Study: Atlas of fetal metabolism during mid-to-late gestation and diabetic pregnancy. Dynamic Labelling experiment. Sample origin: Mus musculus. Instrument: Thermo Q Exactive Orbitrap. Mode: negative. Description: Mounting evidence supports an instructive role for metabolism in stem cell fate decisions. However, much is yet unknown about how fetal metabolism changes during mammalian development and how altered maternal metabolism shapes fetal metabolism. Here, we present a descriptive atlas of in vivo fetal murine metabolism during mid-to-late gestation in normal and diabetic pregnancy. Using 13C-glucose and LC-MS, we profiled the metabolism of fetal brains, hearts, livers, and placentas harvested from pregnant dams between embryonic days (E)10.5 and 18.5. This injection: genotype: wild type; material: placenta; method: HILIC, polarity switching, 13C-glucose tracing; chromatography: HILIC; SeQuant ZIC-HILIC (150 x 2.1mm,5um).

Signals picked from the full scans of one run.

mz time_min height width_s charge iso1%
255.123 1.96 4.4e4 13 - -
283.118 1.96 4.4e4 16 - -
299.113 1.96 3.3e4 19 - -
214.144 2.01 2.1e5 16 - -
483.115 2.01 1.8e5 13 - -
297.133 2.01 1.8e5 13 - -
187.133 2.01 1.7e5 22 - -
165.018 2.01 1.4e5 16 - -
242.139 2.01 1.4e5 13 - -
194.117 2.01 1.4e5 13 - -
243.159 2.01 1.4e5 19 - -
201.076 2.01 1.3e5 16 - -
227.091 2.01 1.3e5 13 - -
185.081 2.01 1.3e5 16 - -
187.096 2.01 1.3e5 13 - -
183.101 2.01 1.2e5 19 - -
170.081 2.01 1.2e5 13 - -
173.117 2.01 1.2e5 19 - -
199.096 2.01 1.1e5 16 - -
213.076 2.01 1.0e5 13 - -
199.060 2.01 9.1e4 13 - -
125.059 2.01 9.0e4 16 - -
257.102 2.01 8.7e4 16 - -
201.112 2.01 8.1e4 19 - -
243.086 2.01 7.3e4 13 - -
245.102 2.01 6.6e4 16 - -
271.154 2.01 6.2e4 13 - -
139.075 2.01 5.9e4 9 - -
255.087 2.01 5.9e4 9 - -
267.123 2.01 5.8e4 13 - -
287.113 2.01 5.8e4 13 - -
173.081 2.01 5.8e4 13 - -
226.107 2.01 5.8e4 16 - -
197.081 2.01 5.4e4 13 - -
152.070 2.01 4.8e4 19 - -
125.096 2.01 4.8e4 23 - -
301.129 2.01 4.6e4 19 - -
185.044 2.01 4.4e4 51 - -
141.054 2.01 3.6e4 23 - -
145.122 2.01 3.5e4 103 - -
167.070 2.01 3.3e4 22 - -
158.081 2.06 1.1e5 16 - -
265.119 2.06 1.1e5 13 - -
229.143 2.06 1.0e5 19 - -
188.092 2.06 1.0e5 13 - -
208.095 2.06 5.6e4 23 - -
189.076 2.06 4.6e4 36 - -
229.071 2.06 4.6e4 32 - -
208.060 2.06 4.4e4 19 - -
194.905 2.12 2.0e5 13 - -
206.046 2.12 1.9e5 87 - -
187.060 2.12 1.4e5 29 - -
215.046 2.12 1.2e5 87 - -
193.016 2.12 9.5e4 13 - -
312.010 2.12 8.0e4 23 - -
122.966 2.12 5.7e4 87 - -
188.938 2.12 5.2e4 35 - -
290.028 2.12 4.3e4 35 - -
209.089 2.12 4.3e4 26 - -
140.977 2.12 3.9e4 90 - -
204.912 2.12 3.9e4 32 - -
377.982 2.12 3.8e4 23 - -
185.128 2.12 3.8e4 16 - -
173.956 2.12 3.7e4 87 - -
272.018 2.12 3.4e4 26 - -
267.145 2.12 3.4e4 19 - -
194.939 2.12 3.0e4 90 - -
127.039 2.12 2.6e4 77 - -
167.118 2.12 2.6e4 16 - -
206.949 2.12 2.5e4 45 - -
155.946 2.12 2.4e4 87 - -
395.089 2.12 2.4e4 19 - -
174.953 2.12 2.2e4 81 - -
250.036 2.12 2.2e4 71 - -
116.958 2.12 2.0e4 253 - -
118.049 2.12 1.9e4 42 - -
225.160 2.12 1.9e4 16 - -
461.061 2.12 1.6e4 19 - -
358.140 2.12 1.4e4 23 - -
194.081 2.12 1.4e4 23 - -
377.141 2.17 8.9e4 80 - -
126.000 2.17 7.0e4 32 - -
137.023 2.17 5.4e4 13 - -
320.894 2.17 5.0e4 106 - -
203.048 2.17 4.2e4 52 - -
83.990 2.17 3.4e4 29 - -
171.011 2.17 2.7e4 16 - -
97.028 2.17 2.6e4 23 - -
360.887 2.17 1.6e4 97 - -
327.984 2.17 1.5e4 32 - -
115.039 2.23 1.3e5 32 - -
144.044 2.23 5.7e4 35 - -
166.045 2.23 3.1e4 29 - -
169.060 2.23 2.4e4 58 - -
387.997 2.23 2.3e4 110 - -
491.989 2.23 2.1e4 116 - -
215.128 2.28 5.6e4 19 - -
178.017 2.28 2.6e4 22 - -
260.928 2.28 1.9e4 97 - -
232.924 2.33 1.1e5 64 - -
176.037 2.33 6.7e4 55 - -
188.034 2.33 4.6e4 38 - -
286.911 2.33 3.7e4 38 - -
167.052 2.33 3.4e4 129 - -
245.092 2.33 3.1e4 35 - -
227.056 2.33 2.4e4 42 - -
74.989 2.33 2.4e4 81 - -
146.027 2.33 2.0e4 45 - -
96.959 2.33 1.9e4 81 - -
233.923 2.33 1.6e4 55 - -
200.037 2.33 1.4e4 16 - -
234.920 2.33 1.1e4 26 - -
128.070 2.33 1.1e4 39 - -
208.933 2.39 1.1e5 42 - -
295.081 2.39 6.3e4 55 - -
121.024 2.39 5.4e4 23 - -
173.044 2.39 5.4e4 87 - -
121.025 2.39 4.5e4 16 - -
210.930 2.39 4.3e4 42 - -
121.032 2.39 3.7e4 19 - -
392.030 2.39 3.3e4 123 - -
417.178 2.39 1.7e4 35 - -
174.022 2.39 1.7e4 45 - -
288.908 2.39 1.6e4 38 - -
123.044 2.39 1.5e4 39 - -
338.860 2.39 1.4e4 23 - -
209.933 2.39 1.2e4 13 - -
221.935 2.39 9.0e3 26 - -
246.056 2.44 1.2e5 45 - -
196.064 2.44 6.2e4 48 - -
224.012 2.44 5.5e4 42 - -
248.053 2.44 5.1e4 45 - -
226.009 2.44 2.0e4 42 - -
121.034 2.44 1.8e4 32 - -
263.058 2.44 1.8e4 26 - -
77.038 2.44 1.5e4 23 - -
330.918 2.44 1.2e4 25 - -
318.875 2.44 1.1e4 26 - -
323.087 2.44 1.1e4 13 - -
80.010 2.44 1.0e4 25 - -
109.028 2.49 1.6e5 13 - -
183.065 2.49 6.4e4 23 - -
257.924 2.49 5.5e4 142 - -
279.056 2.49 3.1e4 22 - -
359.124 2.49 2.6e4 29 - -
200.172 2.49 9.6e3 19 - -
125.034 2.55 1.9e5 35 1 7
277.059 2.55 7.8e4 26 - -
241.082 2.55 6.0e4 32 - -
121.033 2.55 3.9e4 26 - -
255.087 2.55 3.5e4 22 - -
217.016 2.55 3.0e4 16 - -
316.879 2.55 2.8e4 42 - -
312.907 2.55 2.0e4 39 - -
328.167 2.55 1.3e4 32 - -
256.912 2.55 1.2e4 23 - -
236.124 2.55 1.0e4 26 - -
258.920 2.60 2.0e5 145 - -
188.070 2.60 2.2e4 29 - -
242.175 2.60 1.1e4 32 - -
114.935 2.65 1.9e5 13 - -
132.866 2.65 1.0e5 16 - -
116.933 2.65 8.2e4 13 - -
125.899 2.65 7.9e4 13 - -
210.007 2.65 7.0e4 36 - -
134.863 2.65 6.9e4 13 - -
130.930 2.65 6.6e4 13 - -
133.049 2.65 4.4e4 32 - -
127.896 2.65 3.4e4 13 - -
132.928 2.65 3.2e4 16 - -
136.862 2.65 2.9e4 16 - -
229.038 2.65 1.6e4 16 - -
149.034 2.65 1.5e4 13 - -
88.047 2.65 9.3e3 26 - -
380.904 2.71 2.6e4 126 - -
302.927 2.71 2.4e4 126 - -
379.908 2.71 1.5e4 90 - -
215.994 2.71 1.5e4 26 - -
260.128 2.71 1.4e4 93 - -
411.088 2.71 9.5e3 32 - -
204.980 2.76 3.9e4 13 - -
233.011 2.76 3.1e4 23 - -
212.022 2.76 2.6e4 32 - -
193.049 2.76 1.2e4 16 - -
188.001 2.81 1.3e5 13 - -
202.050 2.81 1.1e5 19 - -
151.050 2.81 4.4e4 26 - -
266.151 2.81 1.2e4 74 - -
95.024 2.81 9.7e3 42 - -
197.092 2.81 9.6e3 22 - -
127.075 2.87 1.7e5 20 - -
228.050 2.87 1.3e5 29 1 14
177.021 2.87 5.3e4 32 - -
410.041 2.87 1.9e4 116 - -
169.016 2.92 4.7e4 20 - -
126.055 2.92 4.5e4 74 - -
144.065 2.92 4.0e4 116 - -
158.027 2.92 3.1e4 39 - -
147.065 2.92 2.4e4 58 - -
225.076 2.92 1.1e4 68 - -
168.029 2.92 1.1e4 26 - -
284.088 2.92 1.1e4 23 - -
166.062 2.92 1.1e4 49 - -
202.017 2.92 1.0e4 16 - -
231.077 2.92 1.0e4 26 - -
471.008 2.92 9.3e3 32 - -
263.043 2.97 7.8e4 19 - -
138.055 2.97 7.6e4 52 - -
469.099 2.97 6.8e4 74 1 18
251.103 2.97 5.5e4 71 - -
128.016 2.97 4.5e4 42 - -
135.028 2.97 3.9e4 13 - -
192.032 2.97 2.8e4 55 - -
265.040 2.97 2.7e4 23 - -
134.972 2.97 1.8e4 110 - -
468.102 2.97 1.7e4 71 - -
114.055 2.97 1.7e4 100 - -
213.123 2.97 1.6e4 87 - -
151.006 2.97 1.3e4 26 - -
156.954 2.97 1.3e4 71 - -
227.066 3.03 1.6e5 26 1 11
133.990 3.03 8.0e4 19 - -
203.996 3.03 4.1e4 13 - -
184.060 3.03 3.6e4 36 - -
252.087 3.03 2.4e4 42 - -
219.080 3.03 2.2e4 36 - -
238.086 3.03 2.1e4 32 - -
249.048 3.03 2.1e4 20 - -
103.998 3.03 2.1e4 252 - -
380.861 3.03 1.7e4 106 - -
429.189 3.03 1.7e4 55 - -
438.154 3.03 1.6e4 20 - -
262.066 3.03 1.6e4 58 - -
281.902 3.03 1.6e4 106 - -
319.898 3.03 1.6e4 81 - -
222.076 3.03 1.5e4 42 - -
392.067 3.03 1.4e4 32 - -
307.165 3.03 1.4e4 81 - -
171.999 3.03 1.4e4 87 - -
397.171 3.03 1.2e4 13 - -
399.057 3.03 1.2e4 36 - -
160.968 3.03 1.1e4 42 - -
191.081 3.03 1.1e4 29 - -
167.045 3.03 1.1e4 20 - -
210.043 3.03 1.0e4 16 - -
395.088 3.03 1.0e4 26 - -
94.028 3.03 9.2e3 39 - -
407.146 3.03 9.1e3 29 - -
187.108 3.09 2.1e5 39 1 8
261.043 3.09 1.0e5 29 - -
203.001 3.09 9.2e4 13 - -
298.913 3.09 6.8e4 123 1 18
240.084 3.09 5.3e4 68 - -
160.042 3.09 2.4e4 71 - -
279.906 3.09 2.1e4 113 - -
409.017 3.09 1.6e4 16 - -
145.013 3.09 1.5e4 20 - -
432.107 3.09 1.5e4 13 - -
398.872 3.09 1.1e4 58 - -
98.060 3.09 1.1e4 39 - -
123.044 3.09 1.1e4 13 - -
310.129 3.09 1.0e4 32 - -
194.081 3.09 1.0e4 26 - -
276.931 3.14 8.3e4 139 - -
220.935 3.14 7.8e4 123 - -
280.902 3.14 7.4e4 126 - -
188.055 3.14 4.1e4 81 - -
358.879 3.14 3.4e4 123 - -
186.040 3.14 1.8e4 26 - -
124.039 3.14 1.7e4 100 - -
377.997 3.14 1.5e4 32 - -
249.091 3.14 1.5e4 29 - -
396.864 3.14 1.4e4 93 - -
224.066 3.14 1.3e4 32 - -
144.974 3.14 1.1e4 42 - -
214.071 3.14 9.1e3 19 - -
215.066 3.19 9.3e4 61 - -
136.990 3.19 6.1e4 26 - -
278.114 3.19 4.6e4 36 - -
149.046 3.19 4.6e4 32 - -
400.053 3.19 4.5e4 58 - -
171.076 3.19 4.5e4 55 - -
243.134 3.19 3.0e4 100 - -
267.146 3.19 2.8e4 32 - -
108.044 3.19 2.3e4 78 - -
440.871 3.19 2.3e4 126 - -
156.011 3.19 2.1e4 90 - -
219.939 3.19 2.0e4 116 - -
125.899 3.19 1.9e4 39 - -
362.998 3.19 1.8e4 29 - -
315.040 3.19 1.7e4 110 - -
158.117 3.19 1.6e4 39 - -
220.027 3.19 1.5e4 32 - -
181.086 3.19 1.3e4 64 - -
400.120 3.19 1.3e4 32 - -
420.853 3.19 1.2e4 81 - -
305.215 3.19 1.1e4 87 - -
239.100 3.19 1.1e4 19 - -
200.092 3.19 1.1e4 46 - -
232.997 3.19 1.0e4 29 - -
132.011 3.25 1.0e5 35 - -
258.145 3.25 7.9e4 39 - -
136.006 3.25 5.4e4 26 - -
179.034 3.25 4.3e4 19 - -
107.049 3.25 3.1e4 135 - -
211.015 3.25 2.7e4 42 - -
223.075 3.25 2.6e4 36 - -
111.055 3.25 2.5e4 45 - -
229.143 3.25 1.9e4 36 - -
297.916 3.25 1.8e4 106 - -
155.081 3.25 1.2e4 26 - -
141.001 3.25 1.1e4 23 - -
264.942 3.25 1.1e4 61 - -
297.152 3.25 1.1e4 74 - -
146.986 3.25 1.0e4 39 - -
208.027 3.30 1.1e5 26 - -
154.997 3.30 5.8e4 19 - -
151.011 3.30 4.7e4 16 - -
163.017 3.30 4.3e4 26 - -
325.106 3.30 4.1e4 52 - -
158.044 3.30 3.5e4 42 - -
201.087 3.30 2.7e4 68 - -
195.032 3.30 2.4e4 26 - -
242.960 3.30 1.8e4 103 - -
335.901 3.30 1.8e4 129 - -
223.117 3.30 1.7e4 26 - -
257.077 3.30 1.7e4 29 - -
310.115 3.30 1.6e4 36 - -
172.993 3.30 1.5e4 26 - -
112.016 3.30 1.4e4 13 - -
118.003 3.30 1.3e4 103 - -
402.886 3.30 1.3e4 93 - -
338.894 3.30 1.1e4 61 - -
153.989 3.30 1.0e4 13 - -
163.986 3.30 1.0e4 35 - -
288.070 3.30 9.9e3 13 - -
119.034 3.30 9.6e3 49 - -
180.040 3.35 6.3e4 45 - -
200.001 3.35 4.0e4 13 - -
236.022 3.35 2.8e4 13 - -
292.130 3.35 2.7e4 90 - -
277.930 3.35 1.6e4 103 - -
207.086 3.35 1.5e4 32 - -
163.039 3.41 1.1e5 42 - -
336.897 3.41 7.1e4 139 - -
322.076 3.41 5.0e4 71 - -
119.049 3.41 4.7e4 32 - -
221.029 3.41 4.4e4 26 - -
143.045 3.41 3.5e4 45 - -
225.087 3.41 2.5e4 97 - -
261.054 3.41 1.6e4 97 - -
251.113 3.41 1.4e4 22 - -
214.034 3.41 1.4e4 13 - -
439.875 3.41 1.1e4 68 - -
155.045 3.46 1.6e5 42 1 7
185.011 3.46 4.1e4 16 - -
309.112 3.46 1.9e4 87 - -
321.080 3.46 1.4e4 58 - -
275.934 3.52 2.0e4 113 - -
199.953 3.52 2.0e4 142 - -
165.054 3.52 1.5e4 58 - -
138.986 3.52 1.3e4 84 - -
218.113 3.52 1.2e4 42 - -
205.064 3.52 1.0e4 13 - -
146.081 3.57 4.4e4 68 - -
95.024 3.57 1.3e4 32 - -
161.008 3.62 1.9e5 19 - -
198.953 3.62 1.7e5 152 - -
356.028 3.62 1.1e5 16 - -
379.014 3.62 1.0e5 13 - -
197.957 3.62 4.3e4 145 - -
370.954 3.62 3.1e4 16 - -
210.985 3.62 3.1e4 13 - -
202.071 3.62 3.1e4 128 - -
167.016 3.62 2.6e4 16 - -
164.001 3.62 2.6e4 22 - -
157.010 3.62 2.4e4 19 - -
298.969 3.62 1.9e4 13 - -
236.055 3.62 1.8e4 13 - -
328.106 3.62 1.7e4 19 - -
197.056 3.62 1.6e4 48 - -
139.000 3.62 1.4e4 13 - -
306.062 3.62 1.3e4 13 - -
114.957 3.62 1.1e4 71 - -
168.065 3.62 9.7e3 26 - -
353.032 3.67 1.4e5 9 - -
180.032 3.67 1.1e5 38 - -
88.039 3.67 8.8e4 48 - -
187.999 3.67 7.6e4 32 - -
251.078 3.67 5.4e4 61 - -
175.060 3.67 3.3e4 22 - -
243.080 3.67 2.0e4 45 - -
281.113 3.67 1.7e4 42 - -
312.907 3.67 1.6e4 45 - -
130.050 3.73 2.0e5 51 - -
166.024 3.73 4.2e4 26 - -
164.982 3.73 2.0e4 100 - -
235.075 3.73 1.8e4 48 - -
100.003 3.73 1.7e4 48 - -
316.879 3.73 1.7e4 35 - -
